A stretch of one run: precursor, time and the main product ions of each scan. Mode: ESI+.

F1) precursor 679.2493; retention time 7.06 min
big peaks (above 33% of base peak): 365.136,337.100,247.131
mid-size peaks (8-33%): 366.134,338.111,677.468,195.096,267.114,248.133
small peaks (below 8%): 335.226

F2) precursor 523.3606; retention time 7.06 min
big peaks (above 33% of base peak): 521.353,521.311,211.136,277.209,523.363,293.210,229.144,505.346,213.150,189.116

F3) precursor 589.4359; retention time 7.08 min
big peaks (above 33% of base peak): 589.434,277.220,295.227
mid-size peaks (8-33%): 337.107,572.440,291.188,259.203,587.317,309.205,249.138

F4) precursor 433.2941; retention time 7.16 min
big peaks (above 33% of base peak): 433.292
mid-size peaks (8-33%): 317.209
small peaks (below 8%): 431.310,431.281,277.215,318.219,95.079,317.172,233.068,262.231

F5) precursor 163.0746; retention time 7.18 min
big peaks (above 33% of base peak): 163.078,105.034
mid-size peaks (8-33%): 105.016

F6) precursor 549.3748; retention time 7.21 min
big peaks (above 33% of base peak): 549.370,547.360,337.104
mid-size peaks (8-33%): 338.102,546.341,321.275,547.305,239.115,277.205
small peaks (below 8%): 339.262

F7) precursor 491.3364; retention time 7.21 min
big peaks (above 33% of base peak): 491.332,489.320
mid-size peaks (8-33%): 247.129,211.095,335.226,489.269,211.138,489.365,318.210
small peaks (below 8%): 295.240

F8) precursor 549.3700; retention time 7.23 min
big peaks (above 33% of base peak): 549.378
mid-size peaks (8-33%): 547.354,337.102,261.109
small peaks (below 8%): 532.375,271.151,531.371,233.079,321.271,338.110

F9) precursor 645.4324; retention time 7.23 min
big peaks (above 33% of base peak): 247.130,195.097,365.139,473.326,645.424,250.119,545.348,351.211
mid-size peaks (8-33%): 318.215,173.118

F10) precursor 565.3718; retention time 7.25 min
big peaks (above 33% of base peak): 282.280,565.367,323.147,449.248
mid-size peaks (8-33%): 283.287,563.378,251.129,563.338,284.278,547.361

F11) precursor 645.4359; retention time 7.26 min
big peaks (above 33% of base peak): 247.132,645.430,195.101,250.116
mid-size peaks (8-33%): 545.346,281.138,351.213,221.116,473.312,473.329

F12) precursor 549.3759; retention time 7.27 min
big peaks (above 33% of base peak): 549.378,337.104
mid-size peaks (8-33%): 546.410,547.349,321.278,271.152,261.106,338.112,532.339
small peaks (below 8%): 251.124

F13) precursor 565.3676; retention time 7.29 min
big peaks (above 33% of base peak): 565.368,435.237
mid-size peaks (8-33%): 436.241,251.120,563.397,545.382,547.351
small peaks (below 8%): 563.357,323.144,267.121

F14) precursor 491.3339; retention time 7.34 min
big peaks (above 33% of base peak): 491.333
mid-size peaks (8-33%): 489.318,211.095,197.115,375.237,247.136,157.124,335.217,195.091,446.330

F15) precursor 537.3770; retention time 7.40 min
big peaks (above 33% of base peak): 537.380,535.353,535.394,383.248,265.135
mid-size peaks (8-33%): 293.173,383.217,168.084,207.140,243.144

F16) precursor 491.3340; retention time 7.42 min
big peaks (above 33% of base peak): 491.336,489.317
mid-size peaks (8-33%): 489.375,375.246,247.125
small peaks (below 8%): 249.146,195.101,295.225,115.076,177.126

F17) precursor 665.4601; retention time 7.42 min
big peaks (above 33% of base peak): 207.099,665.459,195.096,663.432,267.115,367.208,221.117,321.244,365.137,251.123

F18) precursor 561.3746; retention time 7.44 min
big peaks (above 33% of base peak): 561.375,267.162,249.149,207.137
mid-size peaks (8-33%): 268.164,335.224,251.128,207.102,559.361,335.166

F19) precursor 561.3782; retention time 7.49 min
big peaks (above 33% of base peak): 561.380,267.157,207.135,251.129,335.215,249.152,207.091
mid-size peaks (8-33%): 559.360,501.367,325.199

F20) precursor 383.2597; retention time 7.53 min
big peaks (above 33% of base peak): 118.086,100.080,119.084,381.199,309.275,118.058,381.293,221.185,199.140,367.326

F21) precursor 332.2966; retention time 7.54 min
big peaks (above 33% of base peak): 149.060,105.071,122.094,106.076
mid-size peaks (8-33%): 193.160,313.227,94.075,276.215,95.085,150.050

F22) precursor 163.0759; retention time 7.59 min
big peaks (above 33% of base peak): 163.073,105.033
mid-size peaks (8-33%): 136.088,93.071,122.085

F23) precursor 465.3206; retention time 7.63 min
big peaks (above 33% of base peak): 465.320
mid-size peaks (8-33%): 349.201,265.143
small peaks (below 8%): 223.096,447.307,253.087,293.211,171.121,350.189,277.219

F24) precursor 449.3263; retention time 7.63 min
big peaks (above 33% of base peak): 449.320
mid-size peaks (8-33%): 447.312,275.194,447.338,447.394,303.236
small peaks (below 8%): 149.097,320.227,139.110,99.086

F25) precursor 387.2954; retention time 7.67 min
big peaks (above 33% of base peak): 123.046,105.038
mid-size peaks (8-33%): 213.150,123.015,125.044,214.151,255.095
small peaks (below 8%): 85.099,124.043,84.043

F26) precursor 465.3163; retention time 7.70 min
big peaks (above 33% of base peak): 465.318,463.341
mid-size peaks (8-33%): 335.167,335.182,463.295,161.126,462.269,463.226,293.212,260.173

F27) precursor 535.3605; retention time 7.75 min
big peaks (above 33% of base peak): 533.381,535.359
small peaks (below 8%): 520.399,97.069,265.124,95.085,335.220,195.104,163.104,277.214

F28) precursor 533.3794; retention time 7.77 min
big peaks (above 33% of base peak): 533.379
mid-size peaks (8-33%): 531.364
small peaks (below 8%): 337.283,242.217,531.316,377.278,226.141,235.186,195.093,292.137

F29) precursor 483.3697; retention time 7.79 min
big peaks (above 33% of base peak): 483.372,481.342,481.298
mid-size peaks (8-33%): 202.148,168.131,296.237,481.396,185.112,309.198,145.110

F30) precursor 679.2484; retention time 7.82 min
big peaks (above 33% of base peak): 365.135,337.104
mid-size peaks (8-33%): 366.137,338.107,195.098
small peaks (below 8%): 293.211,677.466,319.219,364.275,676.466

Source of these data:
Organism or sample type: Homo sapiens
Mass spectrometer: maXis
Material: skin swab
Treatment: decomposition of donor body outdoors
Clinical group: deceased
Extract: 80% methanol
Method: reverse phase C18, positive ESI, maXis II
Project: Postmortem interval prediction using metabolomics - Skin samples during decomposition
